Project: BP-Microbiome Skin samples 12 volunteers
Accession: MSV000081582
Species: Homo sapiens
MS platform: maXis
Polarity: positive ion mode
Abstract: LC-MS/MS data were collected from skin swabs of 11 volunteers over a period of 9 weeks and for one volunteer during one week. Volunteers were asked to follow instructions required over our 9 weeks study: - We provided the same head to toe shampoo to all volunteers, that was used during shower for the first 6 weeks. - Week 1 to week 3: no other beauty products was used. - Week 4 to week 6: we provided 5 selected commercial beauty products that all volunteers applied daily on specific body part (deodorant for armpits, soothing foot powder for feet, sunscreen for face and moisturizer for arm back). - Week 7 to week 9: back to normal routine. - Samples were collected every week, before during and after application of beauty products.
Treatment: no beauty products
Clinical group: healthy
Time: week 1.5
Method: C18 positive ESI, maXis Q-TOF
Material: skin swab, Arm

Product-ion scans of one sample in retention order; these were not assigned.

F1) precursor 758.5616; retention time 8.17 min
**MID (5 to 25%)** 111.1201,113.1325,118.0849,191.1284,209.0307,237.1508,245.1524,286.0076,316.2489,365.2326,618.4045
**HIGH (25 to 60%)** 359.1904,661.4921
**TOP (over 60%)** 758.5639

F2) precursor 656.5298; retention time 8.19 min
**MID (5 to 25%)** 89.0626,117.1038,134.0865,140.0697,199.1029,228.2098,239.1661,265.1797,315.2202,513.4250,640.5002
**HIGH (25 to 60%)** 133.0856,639.5041
**TOP (over 60%)** 656.5220

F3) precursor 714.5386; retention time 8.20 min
**MID (5 to 25%)** 113.1344,132.9816,177.1143,197.1247,211.2371,288.0077,346.2424,406.3655,693.2781,712.1226,712.4861
**HIGH (25 to 60%)** 133.0886,581.4745
**TOP (over 60%)** 714.5389

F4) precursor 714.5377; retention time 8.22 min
**HIGH (25 to 60%)** 129.1309,161.0756,215.1535,216.9184,223.0245,362.2557,380.8236,428.9070,500.1203,548.7794,580.7604,671.4062,673.4166
**TOP (over 60%)** 714.5392

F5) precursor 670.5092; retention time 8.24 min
**MID (5 to 25%)** 157.0990,233.1783,309.2316,352.8995,384.7016,563.4673,596.7365,601.4856,625.4908,667.9856,668.4635
**HIGH (25 to 60%)** 215.1467,667.4343
**TOP (over 60%)** 670.5090

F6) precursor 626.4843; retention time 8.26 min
**MID (5 to 25%)** 89.0608,147.0080,182.8994,184.8862,197.1219,223.0365,235.1404,335.7328,468.2186,516.7323,610.4894,623.5211
**HIGH (25 to 60%)** 177.1110
**TOP (over 60%)** 626.4838

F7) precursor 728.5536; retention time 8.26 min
**HIGH (25 to 60%)** 87.0442,89.0563,97.1031,117.0565,133.0963,188.0706,243.1827,265.1490,285.1808,469.3679,491.6651,713.3541,725.5222
**TOP (over 60%)** 728.5515

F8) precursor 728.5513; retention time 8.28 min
**MID (5 to 25%)** 97.1012,300.3195,415.2302,439.2246,477.3482,585.9949,651.4730,727.0068
**HIGH (25 to 60%)** 87.0443,101.9721,241.0794,265.1736,510.8028
**TOP (over 60%)** 728.5530

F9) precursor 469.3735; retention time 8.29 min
**MID (5 to 25%)** 133.1056
**HIGH (25 to 60%)** 155.1442,177.1569,202.1697,215.1432,227.1706,241.1936,243.9710,257.2283,281.2234,287.1753,348.8148,446.1680
**TOP (over 60%)** 469.3678

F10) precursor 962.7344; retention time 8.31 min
**MID (5 to 25%)** 140.0612,151.0709,233.1721,241.1166,290.2460,344.2225,406.1618,437.2065,600.4335,644.9240,959.8085
**HIGH (25 to 60%)** 115.1106,173.1548
**TOP (over 60%)** 962.7394

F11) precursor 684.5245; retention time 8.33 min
**HIGH (25 to 60%)** 87.0461,206.0435,208.9616,227.1226,235.0857,255.1758,276.1622,311.2976,456.3367,605.3142,618.7799,649.4092,682.4652
**TOP (over 60%)** 684.5289

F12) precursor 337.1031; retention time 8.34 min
**MID (5 to 25%)** 241.2676
**HIGH (25 to 60%)** 184.9756,280.0510,291.2559,303.8368
**TOP (over 60%)** 167.1444,170.1572,200.8630,256.2630,263.1928,277.9027

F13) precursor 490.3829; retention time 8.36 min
**HIGH (25 to 60%)** 95.0879,175.1329,184.8942,215.1283,273.0093,284.9490,308.8083,343.2819,456.3360,465.3577,482.3597
**TOP (over 60%)** 115.1120,173.1518,214.1552

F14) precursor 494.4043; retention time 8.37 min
**HIGH (25 to 60%)** 81.0346,99.0824,113.1308,115.1137,133.0847,177.1221,214.1515,218.0851,239.1506,298.8772,450.3796,484.8384
**TOP (over 60%)** 449.3849,494.4028

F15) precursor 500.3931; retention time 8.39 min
**HIGH (25 to 60%)** 97.0305,117.0693,251.1236,459.3135,498.1924
**TOP (over 60%)** 167.1056,201.1248,209.1194,226.9490,227.1282,348.7881,466.3557,468.3730,498.3965

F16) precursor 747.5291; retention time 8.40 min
**HIGH (25 to 60%)** 166.0818,167.1108,199.1674,211.1222,245.1364,261.1132,304.8491,362.8650,431.3354,465.3149,529.3117,561.3829,713.4121
**TOP (over 60%)** 747.5323

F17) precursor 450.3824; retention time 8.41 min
**HIGH (25 to 60%)** 111.1157,131.0696,185.8876,195.1247,223.1170,224.1243,251.0544,282.0336,367.3588,389.3434,411.0595,448.2988,450.3791
**TOP (over 60%)** 405.3571

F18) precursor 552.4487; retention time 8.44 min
**HIGH (25 to 60%)** 87.0447,89.0581,99.0463,150.0949,181.1507,328.2604,353.3030,461.8228,481.9850,532.4683,536.9963,537.9965,550.6219
**TOP (over 60%)** 552.4475

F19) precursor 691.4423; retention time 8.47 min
**MID (5 to 25%)** 233.1905,335.1795,397.2196,415.2664
**HIGH (25 to 60%)** 227.1268,228.1318,415.2338,416.2312,483.3657,484.3706,653.4627,654.4592,689.5222
**TOP (over 60%)** 691.4429

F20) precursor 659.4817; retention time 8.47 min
**HIGH (25 to 60%)** 95.0842,117.0910,135.1222,205.1257,244.0951,265.1670,295.6762,341.3660,365.3188,567.4193,650.9584,651.4683
**TOP (over 60%)** 653.4447,659.4808

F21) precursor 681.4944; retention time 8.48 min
**HIGH (25 to 60%)** 118.0913,133.0986,157.1214,176.1527,203.1403,209.0737,352.2500,375.2310,441.3351,602.4562,664.4485
**TOP (over 60%)** 306.2498,679.4448,679.4618

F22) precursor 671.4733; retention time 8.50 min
**HIGH (25 to 60%)** 124.0781,135.1060,167.1134,175.1409,184.8940,300.1971,391.1776,397.2214,404.2364,416.2269
**TOP (over 60%)** 189.1107,227.1254,264.8594,483.3672

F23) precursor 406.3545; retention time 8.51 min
**MID (5 to 25%)** 267.1647,279.7914
**HIGH (25 to 60%)** 133.0917,179.0930,283.2737,283.8529,290.1642,341.1712,349.2899,358.7719,364.3171,381.2156,389.3358
**TOP (over 60%)** 151.0975

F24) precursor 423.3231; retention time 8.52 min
**HIGH (25 to 60%)** 184.8888,366.8521,377.2324,377.3245,421.2955
**TOP (over 60%)** 87.0423,202.1722,216.9212,226.9477,244.8656,246.9825,310.8449,395.2258,397.2360

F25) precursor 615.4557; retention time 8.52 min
**HIGH (25 to 60%)** 133.0870,173.0110,177.1078,225.8776,341.2003,355.7918,397.2400,411.8418,598.4366,607.9677
**TOP (over 60%)** 89.0616,155.0969,607.4537,615.4467

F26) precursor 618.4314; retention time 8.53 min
**HIGH (25 to 60%)** 124.0847,188.1141,232.1319,297.3241,297.6859,299.2382,339.7184,378.8088,445.3320,459.7909
**TOP (over 60%)** 155.1861,177.1090,615.4507,616.4503

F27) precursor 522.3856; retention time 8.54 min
**MID (5 to 25%)** 115.0775,175.1354,175.8360,191.1665,231.2005,243.1745,301.2175,359.2613,423.3259
**HIGH (25 to 60%)** 117.0912,173.1556,214.1575,272.1953
**TOP (over 60%)** 115.1110

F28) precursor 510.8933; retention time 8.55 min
**MID (5 to 25%)** 117.0951,175.1118,290.2385,292.2232,488.3598,493.4101
**HIGH (25 to 60%)** 101.0985,115.1116,171.0918,241.2055,243.1701,481.2077,499.1425
**TOP (over 60%)** 173.1524

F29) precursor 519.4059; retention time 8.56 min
**HIGH (25 to 60%)** 81.0311,117.0903,175.1328,185.1353,210.1096,233.1750,241.2119,272.1988,347.2705,510.8832,511.3776
**TOP (over 60%)** 115.1109,173.1567,214.1563

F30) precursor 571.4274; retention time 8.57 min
**HIGH (25 to 60%)** 89.0589,124.0781,158.9633,177.1129,341.2189,363.1910,437.1476,449.7060,537.0161,563.9128
**TOP (over 60%)** 133.0875,377.8076,562.9158,563.4175

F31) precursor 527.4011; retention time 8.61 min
**HIGH (25 to 60%)** 133.0883,188.1086,363.2399,519.8864,520.3987
**TOP (over 60%)** 102.0663,177.1089,221.1350,241.1376,253.2926,493.3765,494.3863,518.8856,519.3832

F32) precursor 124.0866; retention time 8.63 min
**MID (5 to 25%)** 123.9651
**HIGH (25 to 60%)** 123.0902,124.1223
**TOP (over 60%)** 124.0878

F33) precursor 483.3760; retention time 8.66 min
**HIGH (25 to 60%)** 253.2961,300.8088,302.8258,342.1966,351.1949,351.7106,377.7190
**TOP (over 60%)** 89.0587,133.0849,199.1312,200.8827,212.1347,429.2863,477.3452

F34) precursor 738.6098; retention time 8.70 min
**MID (5 to 25%)** 146.1246,290.2398,361.2919,418.6921,433.3550,577.4675,578.4771,715.1652,721.5791,735.6502
**HIGH (25 to 60%)** 217.1772,289.2374,738.6072
**TOP (over 60%)** 145.1218

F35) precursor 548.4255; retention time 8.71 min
**HIGH (25 to 60%)** 81.0292,117.0908,185.1309,193.1506,203.1636,214.1563,233.1706,261.7077,327.7581,413.2656,540.9092,542.3853
**TOP (over 60%)** 115.1118,173.1520

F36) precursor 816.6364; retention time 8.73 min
**MID (5 to 25%)** 98.0988,114.1325,227.2137,323.1869,386.7744,515.2688,515.3681,597.4353,646.7666
**HIGH (25 to 60%)** 133.0856,157.1188,177.1120,226.9426
**TOP (over 60%)** 816.6464

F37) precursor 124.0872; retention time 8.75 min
**MID (5 to 25%)** 95.7716
**TOP (over 60%)** 124.0863

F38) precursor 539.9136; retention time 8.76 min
**HIGH (25 to 60%)** 121.0738,151.0144,175.1337,185.1404,222.9176,233.1734,340.1914,526.4846
**TOP (over 60%)** 115.1119,116.1155,173.1535,231.1984,493.4209,538.3926

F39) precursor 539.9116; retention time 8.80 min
**HIGH (25 to 60%)** 173.1496,175.0330,250.1984,333.2167,492.8380,504.6696,524.4203
**TOP (over 60%)** 81.0328,115.1095,117.0887,125.1344,183.2167,471.7868,493.4296

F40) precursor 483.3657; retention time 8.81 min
**HIGH (25 to 60%)** 119.1152,141.0885,153.0513,191.7965,209.1166,234.9726,367.3625,384.2685,416.7338,435.3702
**TOP (over 60%)** 175.1119,341.2628,383.2782,483.3720

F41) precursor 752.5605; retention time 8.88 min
**HIGH (25 to 60%)** 101.0945,117.1016,137.1052,145.1243,166.1228,215.1395,233.1873,244.1632,279.7168,389.2415,505.3326
**TOP (over 60%)** 270.7051,446.7008,752.5576

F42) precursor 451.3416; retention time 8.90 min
**HIGH (25 to 60%)** 80.9487,90.9790,145.1290,195.1228,235.0091,241.1315,320.8644,383.3571,394.2266,419.3555,435.3661,448.3914,449.2042
**TOP (over 60%)** 451.3444

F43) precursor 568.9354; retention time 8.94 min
**HIGH (25 to 60%)** 80.9504,115.1157,117.0882,155.1042,174.1606,214.1542,231.2057,243.1827,298.7336,405.3195,538.0044,566.4855
**TOP (over 60%)** 118.0910,173.1518

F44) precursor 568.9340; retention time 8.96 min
**HIGH (25 to 60%)** 117.0903,168.0398,173.1573,175.1370,182.8913,231.1982,263.2345,272.6975,314.2667,347.2789,429.2859,552.5029,563.4528
**TOP (over 60%)** 115.1113

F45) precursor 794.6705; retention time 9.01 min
**MID (5 to 25%)** 89.0629,157.0866,256.2322,395.3884,501.3931,505.3315,615.2936,792.5950
**HIGH (25 to 60%)** 255.2333,269.2447,284.2696,609.4296
**TOP (over 60%)** 283.2651,794.6718

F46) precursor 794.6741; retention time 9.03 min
**HIGH (25 to 60%)** 133.0917,177.1118,181.1346,255.2309,256.2375,270.2491,350.2678,443.3127,462.6946,672.4527,700.0789
**TOP (over 60%)** 269.2464,283.2627,794.6660

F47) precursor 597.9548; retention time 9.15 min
**HIGH (25 to 60%)** 81.0311,115.0775,117.0922,169.0180,173.1544,174.1426,215.1478,231.1967,269.7146,298.7383,299.9851,347.2703
**TOP (over 60%)** 115.1125,175.1342

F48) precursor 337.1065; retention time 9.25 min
**HIGH (25 to 60%)** 220.9574
**TOP (over 60%)** 189.0454,190.8949,208.8871,300.8228,321.3210,337.1041

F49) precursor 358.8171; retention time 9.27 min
**HIGH (25 to 60%)** 124.1113,184.8889,185.8931,232.8929,242.8944,244.8409,310.8416,333.9539,357.1996
**TOP (over 60%)** 158.9683,190.9034,208.9040,253.0745,357.2353

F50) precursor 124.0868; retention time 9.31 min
**LOW (up to 5%)** 112.8745
**TOP (over 60%)** 124.0867

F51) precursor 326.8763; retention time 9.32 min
**HIGH (25 to 60%)** 90.9762,135.0044,186.2213,206.9176,226.9038,233.9044,236.8781,269.2876,279.9145,280.8432,305.8706,321.0926,325.2023
**TOP (over 60%)** 158.9650

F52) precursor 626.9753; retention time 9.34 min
**HIGH (25 to 60%)** 115.0775,120.0043,145.1219,175.1330,214.1562,561.4208,598.4452,624.5413
**TOP (over 60%)** 115.1101,117.0898,173.1539,185.1295,233.1734,625.3143

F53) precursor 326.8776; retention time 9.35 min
**MID (5 to 25%)** 176.9741
**HIGH (25 to 60%)** 143.1052,191.8956,216.8832,230.1403,243.8837,253.9100,256.8837,261.8944,264.8916,285.8760,298.1457
**TOP (over 60%)** 90.9784,158.9640

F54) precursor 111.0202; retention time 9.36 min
**HIGH (25 to 60%)** 110.0995
**TOP (over 60%)** 110.0759,111.0759,111.0905

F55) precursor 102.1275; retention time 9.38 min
**MID (5 to 25%)** 102.2390
**HIGH (25 to 60%)** 100.9246,102.0723
**TOP (over 60%)** 102.1278

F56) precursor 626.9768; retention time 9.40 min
**HIGH (25 to 60%)** 101.0945,115.1112,175.1294,185.1376,214.1545,231.1903,247.2076,270.2213,365.2928
**TOP (over 60%)** 81.0328,117.0892,173.1533,243.1786,298.7330

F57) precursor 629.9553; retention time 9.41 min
**HIGH (25 to 60%)** 81.0275,101.0825,116.8823,117.0887,146.9115,175.1330,185.1295,211.1338,240.9032,243.1837,290.2115,304.8422
**TOP (over 60%)** 115.1116,173.1567

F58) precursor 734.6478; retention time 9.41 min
**HIGH (25 to 60%)** 81.0328,117.0952,215.1302,216.9242,262.8443,269.2512,283.1934,339.8651,413.4653,545.6312,596.6729,731.5530,733.0109
**TOP (over 60%)** 734.6533

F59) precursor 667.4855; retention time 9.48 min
**HIGH (25 to 60%)** 115.1113,244.1820,272.1955,298.7469,344.7940,431.2696
**TOP (over 60%)** 231.2304,233.1813,349.8177,426.2969,444.5231,447.3862,596.6974,665.0057

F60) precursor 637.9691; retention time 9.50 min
**TOP (over 60%)** 117.0983,155.0946,175.1568,177.1515,190.0688,193.1398,285.8695,292.2099,352.7986,447.6638,471.3361,581.8584,627.4739,635.9852

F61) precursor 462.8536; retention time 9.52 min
**HIGH (25 to 60%)** 127.1575,128.9459,135.0184,158.9638,208.8937,247.8929,269.0432,284.8120,326.8718,343.1352,395.0180
**TOP (over 60%)** 90.9759,105.0199,226.9499

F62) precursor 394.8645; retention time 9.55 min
**MID (5 to 25%)** 80.9471,96.0852,172.1129,250.1673,322.2556
**HIGH (25 to 60%)** 158.9633,168.0349,195.1065,222.9238,231.0522,240.0064,283.8967
**TOP (over 60%)** 90.9760,226.9517

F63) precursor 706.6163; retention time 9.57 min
**MID (5 to 25%)** 75.0349,130.0973,167.1082,184.8888,211.1684,220.8447,232.8959,255.2324,397.2995,446.8521
**HIGH (25 to 60%)** 269.2485,284.2677
**TOP (over 60%)** 283.2654,706.6133

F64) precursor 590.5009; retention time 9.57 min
**HIGH (25 to 60%)** 135.1244,226.9576,255.2327,280.6898,283.2669,307.2523,311.3043,415.3552,452.8562,478.0558,540.4562
**TOP (over 60%)** 184.8916,352.8979,588.5496

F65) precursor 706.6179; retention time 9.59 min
**MID (5 to 25%)** 173.1470,184.8872,256.2371,270.2784,271.2679,284.2644,297.2744,637.4171
**HIGH (25 to 60%)** 269.2470,270.2586,325.2199
**TOP (over 60%)** 255.2293,283.2649,706.6157

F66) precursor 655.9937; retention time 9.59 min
**HIGH (25 to 60%)** 157.1188,165.0969,175.1389,191.0950,203.1693,241.2395,309.2871,328.7776,650.7971
**TOP (over 60%)** 115.1117,117.0930,173.1533,298.7466,420.8805

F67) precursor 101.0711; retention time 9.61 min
**TOP (over 60%)** 83.9980,101.0719

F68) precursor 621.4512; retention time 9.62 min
**MID (5 to 25%)** 97.0991,98.9176,161.1312,168.0476,177.1143,186.8865,191.1803,211.0992,259.2566,282.8155,404.7161,482.8622
**HIGH (25 to 60%)** 216.9259
**TOP (over 60%)** 621.4495

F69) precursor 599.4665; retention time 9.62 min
**MID (5 to 25%)** 158.9660,190.0167,190.9001,226.9513,288.9024,295.9222,303.8192,362.9284,383.3728,412.3740,413.3588,508.5671,563.4905
**TOP (over 60%)** 411.3618

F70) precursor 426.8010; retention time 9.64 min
**MID (5 to 25%)** 177.0164,184.8889,285.1068,286.8045,297.2162,312.9023,354.3497
**HIGH (25 to 60%)** 80.9505,84.0927,127.1528,242.8479,252.8743,281.2130
**TOP (over 60%)** 90.9756

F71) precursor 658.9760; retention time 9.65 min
**HIGH (25 to 60%)** 174.1425,189.1571,231.1919,243.1671,265.1991,371.3015,395.8269,520.4216,540.4103
**TOP (over 60%)** 99.0798,115.1109,117.0920,173.1525,299.7475

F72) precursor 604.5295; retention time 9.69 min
**HIGH (25 to 60%)** 332.8255,344.7870,478.7393
**TOP (over 60%)** 95.0881,140.0658,184.8913,216.9335,301.8546,326.3038,331.2316,371.8961,390.8440,412.8518,604.5291

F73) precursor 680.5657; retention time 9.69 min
**HIGH (25 to 60%)** 97.0620,270.9902,282.8460,293.7005,337.1079,345.2818,404.8647,476.7665,514.7870,677.8513
**TOP (over 60%)** 90.9765,117.0911,199.1744,680.5601

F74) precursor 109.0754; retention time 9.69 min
**TOP (over 60%)** 109.0800

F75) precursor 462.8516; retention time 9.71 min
**MID (5 to 25%)** 187.1090,252.8906,324.8969,412.2407
**HIGH (25 to 60%)** 99.1153,111.1134,158.9649,183.2218,189.0557,227.9589,228.9502,360.1581,371.9256
**TOP (over 60%)** 226.9546

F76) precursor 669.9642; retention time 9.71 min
**HIGH (25 to 60%)** 81.0309,244.1752,284.8144,360.2600,387.2666,571.4216,667.4738,667.5934,667.9865
**TOP (over 60%)** 115.1116,117.0885,173.1528,214.1541,667.5118

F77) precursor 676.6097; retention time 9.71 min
**HIGH (25 to 60%)** 97.0950,217.9234,224.2013,249.1520,256.2369,284.2745,285.2574,306.2456,327.0792,339.3113,365.8091,385.1218,507.3386
**TOP (over 60%)** 283.2659

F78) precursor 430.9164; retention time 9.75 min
**HIGH (25 to 60%)** 87.9721,90.9789,125.0253,158.9630,184.8898,190.0189,206.9000,226.9812,295.0845,310.8971,413.3273,428.2768,429.2828
**TOP (over 60%)** 226.9501

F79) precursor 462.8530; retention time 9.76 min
**HIGH (25 to 60%)** 82.9879,90.9751,99.1153,99.1331,127.1504,158.9669,183.2084,205.0256,227.9587,269.0979,279.1960,349.1667,421.3563
**TOP (over 60%)** 226.9548

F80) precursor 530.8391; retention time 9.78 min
**HIGH (25 to 60%)** 90.9786,158.9781,171.1385,192.9019,194.9783,252.8813,258.0190,283.2675,296.8698,299.9399,315.9758,513.3748,514.4609
**TOP (over 60%)** 226.9510

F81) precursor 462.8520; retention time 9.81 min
**HIGH (25 to 60%)** 90.9807,177.0161,184.8857,218.9223,226.9901,228.9561,243.9484,250.8902,265.1954,270.9859,284.8143,373.0919
**TOP (over 60%)** 158.9628,226.9516

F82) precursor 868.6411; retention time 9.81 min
**HIGH (25 to 60%)** 175.1326,233.0229,297.2842,412.7534,548.0707,594.4012,825.5803,853.5888
**TOP (over 60%)** 85.0671,108.0873,226.9514,283.2607,585.6705,795.5353

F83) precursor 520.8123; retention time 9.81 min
**HIGH (25 to 60%)** 158.9640,190.8996,226.9486,227.9495,239.9871,298.3443,336.8549,337.1432,382.3295,419.3263,487.2219
**TOP (over 60%)** 184.8912,216.9232,286.8376

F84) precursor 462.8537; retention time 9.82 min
**HIGH (25 to 60%)** 90.9731,91.9867,135.0042,159.9697,183.2112,198.8727,256.9599,265.1999,284.8246,297.1097,316.8139
**TOP (over 60%)** 158.9690,226.9484,294.9367

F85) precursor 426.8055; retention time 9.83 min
**HIGH (25 to 60%)** 167.0798,190.9026,256.9727,258.8805,278.8972,367.1451,378.8317,410.3461,425.2896
**TOP (over 60%)** 90.9766,134.8910,184.8886,216.9211,245.2296

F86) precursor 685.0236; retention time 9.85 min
**MID (5 to 25%)** 97.1011,216.9187,232.2079,243.1797,270.2280,562.7408
**HIGH (25 to 60%)** 101.0986,115.1141,124.0848,185.1378,239.0924,297.0794,579.4058
**TOP (over 60%)** 173.1543

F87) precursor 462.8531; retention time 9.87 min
**MID (5 to 25%)** 297.8614,324.8944
**HIGH (25 to 60%)** 127.1530,140.0705,158.9610,184.8891,208.0919,227.9504,265.2061,302.8294,326.8840,394.7722,447.3951
**TOP (over 60%)** 226.9523

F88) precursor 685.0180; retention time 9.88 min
**HIGH (25 to 60%)** 90.9734,115.1116,174.1428,232.1842,243.1683,301.2193,344.7907,359.3298,385.8100,683.4587
**TOP (over 60%)** 173.1556,272.1991,284.8142,681.5461

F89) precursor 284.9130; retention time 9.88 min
**HIGH (25 to 60%)** 80.9489,82.9428,148.9379,149.0204,187.1178,206.0893,215.8893,218.8996,233.1816,240.8819,243.8767,249.1465
**TOP (over 60%)** 216.9261,263.8868

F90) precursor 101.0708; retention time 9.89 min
**HIGH (25 to 60%)** 96.5416
**TOP (over 60%)** 101.0695

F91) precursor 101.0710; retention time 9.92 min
**HIGH (25 to 60%)** 100.9746
**TOP (over 60%)** 101.0721
